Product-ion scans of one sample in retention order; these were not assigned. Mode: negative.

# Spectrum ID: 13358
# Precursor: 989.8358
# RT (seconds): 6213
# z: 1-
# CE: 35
M/Z & I % \\
458.9837 & 29 \\
617.3438 & 17 \\
736.5540 & 12 \\
749.5597 & 29 \\
760.3685 & 13 \\
808.0078 & 45 \\
902.5668 & 35 \\
954.5469 & 100 \\
971.8193 & 30 \\
972.6138 & 19 \\
988.3076 & 26 \\

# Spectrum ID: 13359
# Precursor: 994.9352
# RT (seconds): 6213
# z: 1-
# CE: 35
M/Z & I % \\
447.2431 & 13 \\
631.0981 & 23 \\
708.9025 & 8 \\
781.0341 & 23 \\
788.4166 & 14 \\
791.6257 & 18 \\
858.9070 & 11 \\
889.0320 & 14 \\
907.1139 & 16 \\
920.2920 & 13 \\
932.2709 & 8 \\
933.4061 & 40 \\
934.7302 & 25 \\
936.1671 & 10 \\
962.5339 & 10 \\
975.4075 & 10 \\
976.9086 & 100 \\
977.8525 & 34 \\

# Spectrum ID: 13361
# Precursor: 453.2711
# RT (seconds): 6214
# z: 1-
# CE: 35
M/Z & I % \\
339.4174 & 1 \\
379.4600 & 1 \\
389.4121 & 2 \\
390.4439 & 2 \\
393.4152 & 2 \\
395.4759 & 5 \\
407.2960 & 100 \\
408.4288 & 2 \\
409.4696 & 17 \\
417.4061 & 2 \\
434.2387 & 6 \\
435.4374 & 28 \\

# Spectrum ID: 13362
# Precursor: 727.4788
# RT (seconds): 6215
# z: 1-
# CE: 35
M/Z & I % \\
285.2966 & 11 \\
413.2868 & 11 \\
431.2903 & 6 \\
535.8923 & 5 \\
581.4831 & 100 \\
641.4829 & 11 \\
643.1741 & 9 \\
647.7170 & 7 \\
663.0751 & 19 \\
666.7158 & 5 \\
668.5797 & 6 \\
683.5212 & 4 \\
693.5956 & 4 \\
708.5013 & 8 \\
709.5093 & 34 \\
711.1165 & 7 \\
711.8464 & 14 \\
712.8345 & 4 \\

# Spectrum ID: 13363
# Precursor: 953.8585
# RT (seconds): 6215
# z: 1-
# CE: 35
M/Z & I % \\
699.5263 & 22 \\
700.6294 & 73 \\
910.4853 & 1 \\
938.2776 & 9 \\
938.9354 & 100 \\

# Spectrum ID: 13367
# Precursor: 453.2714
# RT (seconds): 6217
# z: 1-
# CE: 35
M/Z & I % \\
337.6532 & 1 \\
367.4055 & 1 \\
377.2323 & 2 \\
381.3174 & 2 \\
389.4069 & 3 \\
391.4098 & 26 \\
393.4798 & 7 \\
395.3830 & 13 \\
405.4938 & 1 \\
407.2628 & 100 \\
409.4542 & 25 \\
410.7879 & 2 \\
417.5090 & 4 \\
419.3920 & 1 \\
423.1828 & 2 \\
425.3528 & 2 \\
434.0558 & 3 \\
435.3619 & 67 \\

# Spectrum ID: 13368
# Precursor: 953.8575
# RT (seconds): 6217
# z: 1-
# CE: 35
M/Z & I % \\
699.6389 & 34 \\
700.6018 & 80 \\
936.6275 & 1 \\
938.2563 & 16 \\
938.9500 & 100 \\

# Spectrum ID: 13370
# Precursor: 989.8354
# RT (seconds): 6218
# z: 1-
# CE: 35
M/Z & I % \\
689.7963 & 13 \\
691.7435 & 28 \\
693.5291 & 31 \\
788.0953 & 44 \\
804.5791 & 39 \\
817.9270 & 17 \\
819.8284 & 24 \\
899.6842 & 13 \\
929.8751 & 100 \\
931.8217 & 62 \\
946.2056 & 10 \\
971.5526 & 47 \\

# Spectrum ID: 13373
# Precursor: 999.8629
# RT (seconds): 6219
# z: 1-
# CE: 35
M/Z & I % \\
613.0566 & 32 \\
672.2298 & 24 \\
865.3331 & 6 \\
882.8250 & 18 \\
886.8689 & 18 \\
910.4659 & 9 \\
914.8344 & 15 \\
927.0308 & 27 \\
954.0360 & 10 \\
959.6265 & 45 \\
962.0773 & 19 \\
964.5540 & 21 \\
982.5129 & 100 \\
986.1475 & 12 \\

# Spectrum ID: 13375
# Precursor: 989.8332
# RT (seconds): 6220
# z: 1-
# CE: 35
M/Z & I % \\
309.1963 & 10 \\
509.8680 & 14 \\
592.3552 & 46 \\
721.1826 & 22 \\
746.0533 & 20 \\
815.9424 & 9 \\
876.1912 & 100 \\
877.7168 & 16 \\
903.3802 & 13 \\
916.7616 & 28 \\

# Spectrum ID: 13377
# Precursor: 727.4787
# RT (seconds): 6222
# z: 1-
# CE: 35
M/Z & I % \\
286.2573 & 7 \\
413.3593 & 9 \\
423.6667 & 7 \\
431.2934 & 17 \\
432.4612 & 23 \\
445.4794 & 12 \\
475.3026 & 8 \\
581.4955 & 100 \\
582.4981 & 55 \\
596.6372 & 10 \\
682.3130 & 8 \\
683.7806 & 12 \\
684.7051 & 17 \\
709.7324 & 31 \\
710.7628 & 20 \\
711.6464 & 26 \\
712.6343 & 19 \\
713.4877 & 33 \\

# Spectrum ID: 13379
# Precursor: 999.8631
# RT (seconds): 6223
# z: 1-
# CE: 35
M/Z & I % \\
562.5564 & 49 \\
592.8884 & 44 \\
595.8292 & 19 \\
609.6960 & 8 \\
730.6617 & 16 \\
738.8524 & 10 \\
761.9634 & 36 \\
894.7468 & 10 \\
942.1702 & 14 \\
957.2324 & 20 \\
968.5402 & 8 \\
972.4122 & 8 \\
981.2048 & 29 \\
982.3330 & 100 \\

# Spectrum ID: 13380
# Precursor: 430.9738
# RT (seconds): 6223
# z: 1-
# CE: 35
M/Z & I % \\
144.0465 & 6 \\
159.9036 & 9 \\
160.9624 & 5 \\
161.9026 & 7 \\
169.0138 & 44 \\
176.8453 & 4 \\
231.0678 & 10 \\
269.0075 & 4 \\
281.0462 & 50 \\
369.3358 & 5 \\
387.4178 & 5 \\
394.2274 & 11 \\
395.2044 & 5 \\
396.3047 & 5 \\
412.2481 & 100 \\
413.2570 & 23 \\
415.2438 & 10 \\
416.2632 & 7 \\

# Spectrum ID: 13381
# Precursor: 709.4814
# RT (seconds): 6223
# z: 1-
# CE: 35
M/Z & I % \\
279.2162 & 100 \\
280.3420 & 27 \\
447.2090 & 12 \\
448.4261 & 5 \\
453.1494 & 2 \\
538.2967 & 1 \\
647.6559 & 2 \\
648.6248 & 1 \\
649.3568 & 1 \\
650.1475 & 1 \\
650.8370 & 1 \\
651.5167 & 2 \\
663.9612 & 2 \\
665.2108 & 1 \\
665.9214 & 1 \\
666.6582 & 1 \\
691.5436 & 11 \\
692.5546 & 2 \\

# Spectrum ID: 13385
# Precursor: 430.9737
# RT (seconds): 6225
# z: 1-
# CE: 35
M/Z & I % \\
143.9444 & 7 \\
144.9205 & 7 \\
158.9540 & 6 \\
159.9457 & 11 \\
160.9576 & 9 \\
161.9052 & 8 \\
162.9101 & 6 \\
168.9864 & 44 \\
176.9257 & 7 \\
231.0197 & 7 \\
269.1667 & 7 \\
281.0446 & 54 \\
387.3745 & 5 \\
394.2415 & 15 \\
397.2675 & 5 \\
412.2814 & 100 \\
413.3177 & 25 \\
415.2646 & 12 \\

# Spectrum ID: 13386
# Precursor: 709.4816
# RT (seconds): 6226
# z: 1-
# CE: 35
M/Z & I % \\
279.2859 & 100 \\
280.2010 & 23 \\
429.1262 & 2 \\
437.2941 & 1 \\
447.2367 & 17 \\
448.2802 & 5 \\
537.8847 & 2 \\
607.6372 & 2 \\
647.6001 & 1 \\
649.4028 & 4 \\
650.4830 & 2 \\
664.6940 & 1 \\
665.9034 & 2 \\
666.5621 & 2 \\
691.6682 & 9 \\
692.6545 & 3 \\

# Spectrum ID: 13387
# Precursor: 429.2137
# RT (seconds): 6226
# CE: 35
M/Z & I % \\
142.9042 & 4 \\
143.8183 & 14 \\
158.9936 & 14 \\
159.9275 & 4 \\
161.8402 & 8 \\
176.0162 & 11 \\
177.0447 & 7 \\
325.0127 & 2 \\
340.3066 & 2 \\
354.3271 & 2 \\
365.7942 & 2 \\
385.3142 & 4 \\
393.2198 & 31 \\
396.3389 & 14 \\
399.3850 & 6 \\
409.2213 & 2 \\
411.2654 & 100 \\
414.2350 & 20 \\

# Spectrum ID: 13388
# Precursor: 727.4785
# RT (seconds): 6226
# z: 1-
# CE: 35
M/Z & I % \\
413.1691 & 8 \\
431.3694 & 29 \\
447.2592 & 7 \\
461.4393 & 8 \\
475.3394 & 10 \\
581.4560 & 100 \\
582.5787 & 82 \\
642.8391 & 6 \\
655.9223 & 6 \\
667.6078 & 6 \\
669.2618 & 7 \\
682.3332 & 9 \\
684.5816 & 10 \\
709.4704 & 21 \\
710.5991 & 14 \\
711.5914 & 6 \\
712.5600 & 16 \\
713.7315 & 16 \\

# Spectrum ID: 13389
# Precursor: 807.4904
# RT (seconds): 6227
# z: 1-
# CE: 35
M/Z & I % \\
293.3311 & 22 \\
521.8140 & 10 \\
654.8344 & 12 \\
664.4984 & 10 \\
675.4427 & 10 \\
677.7183 & 9 \\
717.4318 & 14 \\
727.3629 & 14 \\
744.8270 & 11 \\
745.5513 & 10 \\
746.5637 & 12 \\
747.6038 & 21 \\
749.4149 & 12 \\
761.2977 & 47 \\
762.9294 & 13 \\
763.7882 & 13 \\
788.6883 & 89 \\
789.7531 & 100 \\

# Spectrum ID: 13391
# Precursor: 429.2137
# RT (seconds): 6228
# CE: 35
M/Z & I % \\
143.0547 & 4 \\
143.8730 & 12 \\
158.8810 & 18 \\
159.9157 & 7 \\
160.9710 & 15 \\
161.8968 & 6 \\
175.8483 & 9 \\
176.9906 & 6 \\
343.1618 & 3 \\
366.4109 & 6 \\
369.3923 & 3 \\
392.7266 & 5 \\
393.3408 & 24 \\
396.2210 & 12 \\
409.2976 & 4 \\
410.6860 & 41 \\
411.3712 & 100 \\
414.1763 & 28 \\

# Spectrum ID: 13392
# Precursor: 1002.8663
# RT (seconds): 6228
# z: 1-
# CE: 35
M/Z & I % \\
477.0668 & 36 \\
535.5993 & 31 \\
545.4354 & 58 \\
635.6721 & 48 \\
662.4349 & 36 \\
683.5444 & 29 \\
689.3959 & 91 \\
824.9315 & 31 \\
847.9128 & 22 \\
900.7372 & 22 \\
918.5127 & 100 \\
940.8163 & 39 \\
956.9124 & 27 \\
961.4385 & 43 \\
965.7434 & 24 \\
966.9475 & 46 \\
982.7057 & 26 \\
985.4092 & 94 \\

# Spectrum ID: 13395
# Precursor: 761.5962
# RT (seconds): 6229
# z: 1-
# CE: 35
M/Z & I % \\
350.0461 & 6 \\
493.3339 & 7 \\
507.4387 & 21 \\
508.3150 & 20 \\
620.0268 & 7 \\
673.7333 & 9 \\
687.6536 & 6 \\
699.7263 & 20 \\
701.5211 & 14 \\
715.7945 & 14 \\
716.4330 & 6 \\
717.5836 & 41 \\
725.6108 & 9 \\
740.9859 & 11 \\
743.6412 & 100 \\
744.6872 & 10 \\
745.5920 & 22 \\
746.5993 & 20 \\

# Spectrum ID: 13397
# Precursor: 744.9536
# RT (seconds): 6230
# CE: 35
M/Z & I % \\
412.3155 & 10 \\
413.3387 & 13 \\
414.3434 & 14 \\
415.2067 & 1 \\
507.3901 & 3 \\
508.3672 & 2 \\
680.9981 & 100 \\
700.8531 & 2 \\
701.8112 & 4 \\
708.6681 & 1 \\
725.0818 & 1 \\
726.5422 & 6 \\
727.6419 & 3 \\
728.6497 & 2 \\

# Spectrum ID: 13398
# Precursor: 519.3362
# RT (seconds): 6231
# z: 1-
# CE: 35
M/Z & I % \\
265.0571 & 14 \\
266.0988 & 3 \\
459.2361 & 1 \\
475.3375 & 32 \\
476.3820 & 15 \\
477.4484 & 5 \\
501.3544 & 100 \\
502.4062 & 35 \\
503.4105 & 36 \\
504.3727 & 18 \\

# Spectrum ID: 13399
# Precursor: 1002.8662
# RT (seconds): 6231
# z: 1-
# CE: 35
M/Z & I % \\
525.1561 & 23 \\
800.9766 & 17 \\
849.9869 & 15 \\
886.4861 & 22 \\
938.8998 & 24 \\
939.5040 & 29 \\
942.6790 & 100 \\
983.1680 & 36 \\
983.8008 & 22 \\
984.7529 & 73 \\
985.6903 & 42 \\
999.9272 & 22 \\

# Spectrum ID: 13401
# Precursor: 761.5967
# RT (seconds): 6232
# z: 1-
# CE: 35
M/Z & I % \\
507.3233 & 44 \\
508.2833 & 16 \\
555.5628 & 7 \\
627.4089 & 9 \\
633.6988 & 8 \\
681.2479 & 8 \\
699.6189 & 40 \\
700.2891 & 8 \\
701.5328 & 8 \\
703.9675 & 11 \\
715.2493 & 13 \\
717.1321 & 16 \\
717.8270 & 30 \\
741.0817 & 13 \\
743.5198 & 100 \\
744.5560 & 23 \\
745.4890 & 28 \\
746.5650 & 46 \\

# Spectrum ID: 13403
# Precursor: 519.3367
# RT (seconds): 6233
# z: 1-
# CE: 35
M/Z & I % \\
237.0479 & 1 \\
263.1826 & 1 \\
265.1388 & 13 \\
266.0743 & 2 \\
459.3876 & 1 \\
475.3596 & 31 \\
476.3865 & 10 \\
477.4412 & 2 \\
501.4150 & 100 \\
502.3839 & 30 \\
503.3666 & 41 \\
504.4816 & 12 \\

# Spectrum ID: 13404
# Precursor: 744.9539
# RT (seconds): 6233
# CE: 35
M/Z & I % \\
412.3015 & 7 \\
413.3032 & 11 \\
414.3394 & 11 \\
415.3234 & 1 \\
680.9254 & 100 \\
683.2881 & 1 \\
686.1330 & 1 \\
698.5010 & 1 \\
700.6283 & 1 \\
701.6503 & 3 \\
724.9937 & 1 \\
726.5032 & 2 \\
727.4571 & 2 \\

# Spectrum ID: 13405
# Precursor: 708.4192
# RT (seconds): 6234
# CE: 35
M/Z & I % \\
605.6348 & 5 \\
619.5347 & 5 \\
633.6591 & 8 \\
643.8482 & 5 \\
644.9440 & 6 \\
645.7479 & 13 \\
646.9676 & 9 \\
647.6224 & 17 \\
649.5905 & 23 \\
650.5656 & 8 \\
654.3893 & 6 \\
661.5715 & 12 \\
663.4962 & 16 \\
664.7016 & 7 \\
674.6136 & 6 \\
688.5721 & 5 \\
689.6420 & 100 \\
690.8268 & 32 \\

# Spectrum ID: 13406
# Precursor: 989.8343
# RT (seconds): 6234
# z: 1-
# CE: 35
M/Z & I % \\
457.4146 & 26 \\
529.2303 & 20 \\
664.0155 & 21 \\
703.9969 & 74 \\
719.6182 & 14 \\
735.8226 & 19 \\
791.9033 & 27 \\
805.7975 & 24 \\
821.8983 & 47 \\
827.3456 & 27 \\
917.0186 & 10 \\
933.7356 & 48 \\
953.3546 & 42 \\
955.5469 & 20 \\
959.7407 & 32 \\
972.7708 & 100 \\
973.5503 & 22 \\
974.3790 & 23 \\

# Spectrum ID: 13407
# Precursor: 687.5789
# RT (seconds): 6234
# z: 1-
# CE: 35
M/Z & I % \\
443.2941 & 7 \\
558.0107 & 6 \\
579.1697 & 4 \\
593.6625 & 6 \\
602.8928 & 4 \\
605.3127 & 13 \\
609.4130 & 4 \\
611.4824 & 4 \\
617.6727 & 12 \\
621.2183 & 10 \\
627.5363 & 7 \\
629.4456 & 23 \\
631.6165 & 5 \\
642.9395 & 51 \\
643.7050 & 100 \\
645.5967 & 42 \\
670.9857 & 22 \\
671.7129 & 47 \\

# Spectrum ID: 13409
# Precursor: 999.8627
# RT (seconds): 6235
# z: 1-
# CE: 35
M/Z & I % \\
349.3066 & 32 \\
402.2762 & 34 \\
535.7794 & 15 \\
659.5834 & 25 \\
755.2887 & 12 \\
805.2604 & 13 \\
885.8795 & 22 \\
893.2300 & 31 \\
903.4302 & 12 \\
914.0040 & 26 \\
941.7189 & 8 \\
957.8413 & 31 \\
967.0082 & 13 \\
981.6929 & 19 \\
983.3973 & 100 \\
984.6747 & 28 \\

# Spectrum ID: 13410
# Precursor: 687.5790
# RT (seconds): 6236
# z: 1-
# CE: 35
M/Z & I % \\
281.3401 & 3 \\
308.1707 & 1 \\
443.0933 & 1 \\
537.0504 & 1 \\
638.7419 & 1 \\
641.6138 & 5 \\
642.5945 & 100 \\
643.3561 & 4 \\
644.9428 & 3 \\
645.6926 & 2 \\
652.2787 & 1 \\
653.4987 & 3 \\
661.3575 & 2 \\
669.1818 & 1 \\
669.8671 & 3 \\
670.5161 & 2 \\
672.2424 & 3 \\
672.8738 & 1 \\

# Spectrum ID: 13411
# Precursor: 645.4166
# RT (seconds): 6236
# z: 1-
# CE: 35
M/Z & I % \\
471.2462 & 2 \\
535.5787 & 2 \\
544.1016 & 3 \\
557.6349 & 3 \\
569.6225 & 3 \\
570.9434 & 3 \\
577.6633 & 7 \\
580.9632 & 100 \\
583.9706 & 3 \\
585.4846 & 4 \\
599.0065 & 4 \\
599.6376 & 5 \\
600.8316 & 5 \\
601.7077 & 7 \\
625.0510 & 3 \\
626.7935 & 4 \\
627.6494 & 16 \\
628.6901 & 11 \\

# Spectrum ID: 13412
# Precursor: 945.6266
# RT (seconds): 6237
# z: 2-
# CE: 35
M/Z & I % \\
341.4581 & 21 \\
591.9257 & 56 \\
626.5056 & 65 \\
702.8369 & 25 \\
772.7510 & 34 \\
797.6373 & 45 \\
816.1581 & 33 \\
818.0627 & 90 \\
831.9557 & 25 \\
848.7983 & 41 \\
852.7150 & 33 \\
884.8914 & 27 \\
886.9334 & 51 \\
900.0994 & 52 \\
900.7160 & 24 \\
901.7579 & 100 \\
902.6783 & 22 \\
927.4443 & 55 \\

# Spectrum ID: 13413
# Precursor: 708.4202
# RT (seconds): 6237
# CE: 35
M/Z & I % \\
439.4371 & 4 \\
537.1118 & 6 \\
538.1413 & 4 \\
591.6594 & 6 \\
636.1475 & 4 \\
645.2501 & 4 \\
646.1797 & 12 \\
647.0378 & 4 \\
647.6680 & 12 \\
648.7488 & 12 \\
649.5328 & 12 \\
650.6866 & 4 \\
654.3622 & 4 \\
661.2393 & 5 \\
663.5745 & 12 \\
673.4622 & 7 \\
689.6522 & 100 \\
690.6423 & 34 \\

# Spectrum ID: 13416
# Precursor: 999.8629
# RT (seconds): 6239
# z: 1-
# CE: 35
M/Z & I % \\
378.4096 & 4 \\
495.7187 & 5 \\
802.2147 & 13 \\
889.9666 & 5 \\
915.7401 & 16 \\
928.3755 & 6 \\
955.7329 & 10 \\
957.5514 & 9 \\
960.9741 & 6 \\
964.6353 & 28 \\
965.9336 & 8 \\
983.3816 & 100 \\
984.2377 & 32 \\

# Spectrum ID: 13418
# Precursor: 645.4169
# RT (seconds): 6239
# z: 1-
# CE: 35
M/Z & I % \\
311.2351 & 2 \\
463.5057 & 3 \\
481.1909 & 3 \\
541.2789 & 3 \\
545.6909 & 4 \\
557.3213 & 2 \\
580.9552 & 100 \\
583.8293 & 2 \\
585.4786 & 6 \\
587.3428 & 9 \\
599.6625 & 3 \\
601.6700 & 9 \\
603.6939 & 3 \\
609.5750 & 4 \\
626.7455 & 5 \\
627.5283 & 14 \\
628.5986 & 14 \\
629.5013 & 2 \\

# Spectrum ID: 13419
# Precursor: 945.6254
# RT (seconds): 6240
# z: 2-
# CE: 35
M/Z & I % \\
434.6949 & 17 \\
491.5211 & 27 \\
611.1926 & 42 \\
691.6465 & 15 \\
789.6121 & 18 \\
801.7625 & 30 \\
841.9581 & 25 \\
873.4647 & 12 \\
881.8264 & 18 \\
885.6024 & 43 \\
887.7350 & 15 \\
891.7133 & 44 \\
901.7374 & 18 \\
905.9853 & 22 \\
907.9890 & 21 \\
910.5621 & 19 \\
927.6484 & 100 \\
928.5518 & 15 \\

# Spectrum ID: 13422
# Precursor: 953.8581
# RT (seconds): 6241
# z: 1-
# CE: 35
M/Z & I % \\
699.5893 & 89 \\
937.8101 & 100 \\

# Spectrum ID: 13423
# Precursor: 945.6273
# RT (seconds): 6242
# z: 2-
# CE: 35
M/Z & I % \\
688.9622 & 25 \\
757.9278 & 20 \\
784.0455 & 11 \\
860.7849 & 15 \\
865.1354 & 19 \\
871.6507 & 16 \\
880.9889 & 53 \\
882.7217 & 17 \\
883.8384 & 23 \\
885.1992 & 19 \\
900.5952 & 51 \\
902.0995 & 40 \\
903.7667 & 28 \\
905.9028 & 13 \\
909.7873 & 45 \\
915.6381 & 27 \\
925.1523 & 21 \\
927.9908 & 100 \\

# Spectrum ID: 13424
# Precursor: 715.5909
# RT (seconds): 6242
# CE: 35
M/Z & I % \\
461.4246 & 46 \\
501.2569 & 3 \\
519.2643 & 8 \\
669.6133 & 2 \\
671.1637 & 2 \\
679.2934 & 1 \\
697.5277 & 3 \\
699.6874 & 100 \\

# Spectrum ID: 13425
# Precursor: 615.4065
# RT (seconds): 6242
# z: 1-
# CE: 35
M/Z & I % \\
339.1942 & 4 \\
354.7919 & 4 \\
407.2855 & 4 \\
435.5006 & 9 \\
469.1492 & 4 \\
527.5873 & 6 \\
531.2489 & 5 \\
535.0572 & 5 \\
539.3947 & 18 \\
547.5555 & 5 \\
553.4818 & 7 \\
555.4902 & 6 \\
557.4473 & 25 \\
561.4124 & 8 \\
571.3661 & 13 \\
579.4866 & 51 \\
597.4825 & 100 \\
598.6975 & 5 \\

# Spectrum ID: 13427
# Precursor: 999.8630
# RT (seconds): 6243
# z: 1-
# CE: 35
M/Z & I % \\
885.7368 & 38 \\
937.9269 & 52 \\
972.1239 & 11 \\
980.9257 & 33 \\
981.8016 & 100 \\
982.5778 & 91 \\
993.8934 & 36 \\

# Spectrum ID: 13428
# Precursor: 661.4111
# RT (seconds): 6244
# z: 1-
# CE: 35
M/Z & I % \\
433.1526 & 16 \\
513.5523 & 9 \\
539.3748 & 7 \\
557.1263 & 24 \\
561.1779 & 8 \\
587.3885 & 7 \\
593.6146 & 7 \\
597.2669 & 46 \\
599.7590 & 37 \\
601.5414 & 9 \\
615.3088 & 47 \\
616.5706 & 25 \\
617.6409 & 98 \\
619.7138 & 13 \\
625.5239 & 19 \\
641.1276 & 21 \\
643.1009 & 20 \\
643.7075 & 100 \\

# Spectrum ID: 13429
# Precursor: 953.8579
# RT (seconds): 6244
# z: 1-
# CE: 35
M/Z & I % \\
699.6888 & 73 \\
937.9363 & 100 \\

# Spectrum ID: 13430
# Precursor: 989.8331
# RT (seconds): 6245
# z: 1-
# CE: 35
M/Z & I % \\
459.1159 & 26 \\
523.5715 & 12 \\
602.5031 & 46 \\
699.1427 & 10 \\
787.8295 & 21 \\
814.8234 & 21 \\
818.3558 & 7 \\
828.9346 & 11 \\
905.8732 & 13 \\
947.8560 & 17 \\
972.6123 & 100 \\

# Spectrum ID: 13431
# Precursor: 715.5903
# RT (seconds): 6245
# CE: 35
M/Z & I % \\
461.4102 & 45 \\
519.2891 & 4 \\
669.7174 & 2 \\
671.5300 & 1 \\
697.3246 & 3 \\
699.6843 & 100 \\

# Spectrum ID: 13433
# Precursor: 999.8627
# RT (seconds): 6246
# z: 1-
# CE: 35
M/Z & I % \\
397.4892 & 5 \\
579.4008 & 9 \\
732.2791 & 7 \\
833.1239 & 9 \\
898.1055 & 15 \\
955.8918 & 24 \\
970.5127 & 26 \\
981.6775 & 52 \\
982.6243 & 100 \\
985.3733 & 7 \\
994.6075 & 11 \\

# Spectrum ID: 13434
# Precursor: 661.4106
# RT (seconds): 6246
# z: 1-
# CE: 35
M/Z & I % \\
465.2091 & 9 \\
493.3126 & 10 \\
539.3204 & 13 \\
549.8810 & 11 \\
557.2342 & 26 \\
563.4514 & 10 \\
573.5401 & 12 \\
575.3848 & 16 \\
579.4628 & 11 \\
593.6934 & 9 \\
597.2695 & 16 \\
599.5316 & 24 \\
600.3387 & 16 \\
601.6610 & 16 \\
615.2161 & 81 \\
617.3335 & 100 \\
617.9601 & 37 \\
643.5713 & 100 \\

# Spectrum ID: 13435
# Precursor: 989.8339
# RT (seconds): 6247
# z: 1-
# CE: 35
M/Z & I % \\
500.3036 & 74 \\
529.9845 & 56 \\
564.0081 & 100 \\
697.4716 & 21 \\
737.2175 & 65 \\
776.5503 & 32 \\
923.4723 & 86 \\
971.7946 & 25 \\
972.7908 & 67 \\

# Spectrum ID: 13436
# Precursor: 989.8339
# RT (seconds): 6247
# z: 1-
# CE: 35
M/Z & I % \\
392.1124 & 67 \\
530.1744 & 99 \\
549.5809 & 35 \\
605.4012 & 100 \\
679.5296 & 47 \\
699.6006 & 40 \\
748.8384 & 25 \\
775.8108 & 46 \\
792.1307 & 28 \\
794.1348 & 38 \\
845.8195 & 64 \\
891.6765 & 65 \\
917.4946 & 28 \\
933.4065 & 74 \\
945.7319 & 25 \\
947.6731 & 68 \\
955.7205 & 70 \\
972.0863 & 95 \\

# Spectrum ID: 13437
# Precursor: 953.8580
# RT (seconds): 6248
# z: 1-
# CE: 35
M/Z & I % \\
569.0253 & 2 \\
601.5189 & 1 \\
700.6855 & 18 \\
701.6648 & 44 \\
897.7319 & 2 \\
900.5712 & 1 \\
911.3694 & 2 \\
919.2654 & 2 \\
926.6822 & 2 \\
937.6311 & 2 \\
939.7644 & 100 \\
940.5151 & 1 \\

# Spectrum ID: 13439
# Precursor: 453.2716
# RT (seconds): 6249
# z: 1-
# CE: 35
M/Z & I % \\
365.2399 & 1 \\
379.4185 & 2 \\
382.4688 & 1 \\
390.4170 & 1 \\
391.4359 & 36 \\
393.4509 & 4 \\
395.3010 & 9 \\
407.2966 & 100 \\
408.4546 & 10 \\
409.3774 & 15 \\
411.4675 & 1 \\
417.4992 & 2 \\
425.4447 & 2 \\
434.5183 & 9 \\
435.4143 & 48 \\

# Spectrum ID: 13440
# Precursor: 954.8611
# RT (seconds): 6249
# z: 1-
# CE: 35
M/Z & I % \\
699.6378 & 14 \\
700.6334 & 57 \\
938.8425 & 100 \\

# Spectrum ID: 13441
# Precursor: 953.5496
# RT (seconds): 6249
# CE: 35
M/Z & I % \\
698.9618 & 2 \\
699.5721 & 65 \\
937.7891 & 100 \\
938.5120 & 2 \\

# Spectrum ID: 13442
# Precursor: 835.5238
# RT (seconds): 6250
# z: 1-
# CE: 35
M/Z & I % \\
581.3054 & 32 \\
634.8478 & 9 \\
689.3013 & 9 \\
715.8862 & 11 \\
733.7010 & 11 \\
773.7109 & 12 \\
775.4567 & 34 \\
777.2797 & 29 \\
777.9871 & 9 \\
789.4537 & 18 \\
798.8464 & 11 \\
805.0956 & 9 \\
814.7596 & 16 \\
816.7675 & 33 \\
817.6675 & 100 \\
819.0098 & 16 \\
819.6220 & 17 \\
820.5665 & 11 \\

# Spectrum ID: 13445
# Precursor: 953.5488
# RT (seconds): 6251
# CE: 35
M/Z & I % \\
699.6066 & 69 \\
764.8672 & 2 \\
909.7217 & 1 \\
936.0617 & 2 \\
937.8936 & 100 \\

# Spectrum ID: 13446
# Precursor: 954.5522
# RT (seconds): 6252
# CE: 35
M/Z & I % \\
699.6436 & 80 \\
700.6094 & 19 \\
937.8546 & 100 \\
938.9156 & 30 \\

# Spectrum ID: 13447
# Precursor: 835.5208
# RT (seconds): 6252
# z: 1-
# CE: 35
M/Z & I % \\
381.6755 & 12 \\
453.9010 & 12 \\
579.3954 & 13 \\
581.2618 & 16 \\
591.8709 & 14 \\
689.4455 & 18 \\
762.0105 & 12 \\
775.6797 & 36 \\
777.7351 & 24 \\
781.5593 & 13 \\
789.5125 & 52 \\
790.8997 & 36 \\
791.8647 & 25 \\
801.5967 & 15 \\
816.9601 & 100 \\
817.7427 & 67 \\
819.2709 & 65 \\
820.3882 & 12 \\

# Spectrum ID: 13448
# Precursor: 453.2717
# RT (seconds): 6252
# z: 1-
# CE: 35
M/Z & I % \\
311.2361 & 1 \\
351.3384 & 2 \\
367.0489 & 1 \\
373.4089 & 1 \\
381.2040 & 2 \\
391.4062 & 26 \\
395.3242 & 5 \\
407.3108 & 100 \\
409.3955 & 13 \\
417.3889 & 2 \\
434.7165 & 9 \\
435.3396 & 36 \\

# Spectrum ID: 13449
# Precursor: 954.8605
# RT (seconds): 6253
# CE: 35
M/Z & I % \\
699.5849 & 23 \\
700.6689 & 52 \\
938.8246 & 100 \\

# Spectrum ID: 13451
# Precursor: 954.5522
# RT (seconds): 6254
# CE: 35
M/Z & I % \\
699.6037 & 100 \\
700.6689 & 22 \\
937.7798 & 94 \\
938.8732 & 52 \\

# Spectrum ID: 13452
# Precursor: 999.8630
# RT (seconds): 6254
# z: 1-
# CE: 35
M/Z & I % \\
743.1749 & 6 \\
895.0293 & 13 \\
956.5371 & 14 \\
982.4039 & 100 \\
983.1841 & 4 \\
985.4365 & 8 \\

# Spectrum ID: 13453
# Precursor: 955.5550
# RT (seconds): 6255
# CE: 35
M/Z & I % \\
699.8143 & 25 \\
700.6530 & 56 \\
701.6337 & 7 \\
937.6771 & 3 \\
938.9016 & 100 \\
939.8594 & 16 \\

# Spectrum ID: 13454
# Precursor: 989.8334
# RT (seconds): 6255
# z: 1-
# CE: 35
M/Z & I % \\
401.4953 & 27 \\
639.9822 & 48 \\
711.3291 & 63 \\
735.7443 & 38 \\
821.6462 & 40 \\
877.7759 & 76 \\
901.9099 & 30 \\
927.8777 & 100 \\
930.0834 & 96 \\
972.0835 & 100 \\

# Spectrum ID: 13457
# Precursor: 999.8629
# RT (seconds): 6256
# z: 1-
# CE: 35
M/Z & I % \\
437.6802 & 6 \\
508.6847 & 10 \\
522.1487 & 16 \\
685.8840 & 26 \\
826.6445 & 22 \\
833.1401 & 8 \\
916.8062 & 4 \\
921.0343 & 8 \\
939.5399 & 9 \\
940.9603 & 8 \\
964.9353 & 10 \\
982.3823 & 100 \\
983.3796 & 8 \\

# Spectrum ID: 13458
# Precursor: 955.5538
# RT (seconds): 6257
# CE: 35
M/Z & I % \\
699.6744 & 24 \\
700.6025 & 54 \\
701.6010 & 4 \\
938.7656 & 100 \\
939.9451 & 13 \\

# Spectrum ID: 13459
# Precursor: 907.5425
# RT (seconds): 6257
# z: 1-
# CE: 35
M/Z & I % \\
569.1689 & 25 \\
610.4208 & 14 \\
628.7815 & 16 \\
649.7507 & 32 \\
745.4213 & 28 \\
749.3450 & 45 \\
761.9288 & 21 \\
765.8408 & 32 \\
786.2560 & 20 \\
820.2746 & 81 \\
824.2797 & 20 \\
831.4965 & 43 \\
849.7293 & 41 \\
863.4205 & 30 \\
866.9933 & 27 \\
878.8242 & 16 \\
889.8130 & 100 \\
891.4522 & 15 \\

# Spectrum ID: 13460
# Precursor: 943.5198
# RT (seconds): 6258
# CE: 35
M/Z & I % \\
379.0886 & 42 \\
517.2547 & 27 \\
629.4715 & 29 \\
657.1970 & 43 \\
675.3422 & 22 \\
687.9255 & 33 \\
688.6400 & 20 \\
689.7474 & 16 \\
716.6667 & 13 \\
881.0127 & 14 \\
882.8000 & 16 \\
883.8229 & 17 \\
890.9202 & 22 \\
896.2061 & 19 \\
899.7289 & 58 \\
903.2285 & 17 \\
925.7579 & 100 \\
926.4510 & 14 \\

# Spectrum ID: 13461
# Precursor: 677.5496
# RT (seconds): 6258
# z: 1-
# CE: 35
M/Z & I % \\
507.8329 & 5 \\
549.4612 & 4 \\
573.1995 & 8 \\
589.7640 & 7 \\
593.0989 & 37 \\
603.1703 & 4 \\
605.0057 & 4 \\
613.0551 & 95 \\
615.7094 & 62 \\
617.7885 & 9 \\
619.4526 & 15 \\
631.5566 & 32 \\
632.9128 & 30 \\
633.6729 & 39 \\
635.6378 & 6 \\
641.6972 & 25 \\
659.0881 & 60 \\
659.7250 & 100 \\

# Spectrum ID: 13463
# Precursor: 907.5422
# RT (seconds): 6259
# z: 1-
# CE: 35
M/Z & I % \\
277.2269 & 18 \\
479.4056 & 29 \\
565.5194 & 44 \\
597.2712 & 24 \\
637.7433 & 20 \\
655.8268 & 26 \\
669.7522 & 33 \\
681.7717 & 21 \\
683.8420 & 22 \\
807.5807 & 17 \\
827.6170 & 22 \\
830.0272 & 32 \\
853.6987 & 17 \\
862.8703 & 44 \\
879.4687 & 26 \\
888.4451 & 40 \\
889.8859 & 100 \\
891.4067 & 45 \\

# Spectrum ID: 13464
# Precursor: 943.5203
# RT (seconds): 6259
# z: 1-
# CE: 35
M/Z & I % \\
379.1641 & 40 \\
397.3426 & 41 \\
628.4605 & 12 \\
687.5693 & 78 \\
688.9528 & 12 \\
701.0449 & 11 \\
742.8818 & 19 \\
759.8836 & 17 \\
785.8339 & 19 \\
789.0438 & 9 \\
832.8165 & 23 \\
839.9819 & 9 \\
854.6221 & 23 \\
877.2014 & 54 \\
925.2977 & 16 \\
926.0854 & 100 \\
926.8663 & 17 \\
927.7368 & 10 \\

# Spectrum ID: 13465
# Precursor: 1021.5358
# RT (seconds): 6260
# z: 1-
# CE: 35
M/Z & I % \\
465.6602 & 49 \\
579.2513 & 48 \\
687.7283 & 15 \\
775.6027 & 23 \\
810.3512 & 32 \\
819.9717 & 24 \\
941.2212 & 41 \\
985.8859 & 21 \\
1003.8291 & 100 \\
1004.6959 & 46 \\

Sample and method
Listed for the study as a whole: Petroselinum crispum, blank sample
MS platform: LTQ-FT (Thermo Fisher Scientific)
Run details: tissue: shoot; cultivar: Paramount; organism: Petroselinum crispum; treatment: greenhouse grown, 15N labeled
Title: LC-MS analysis of parsley
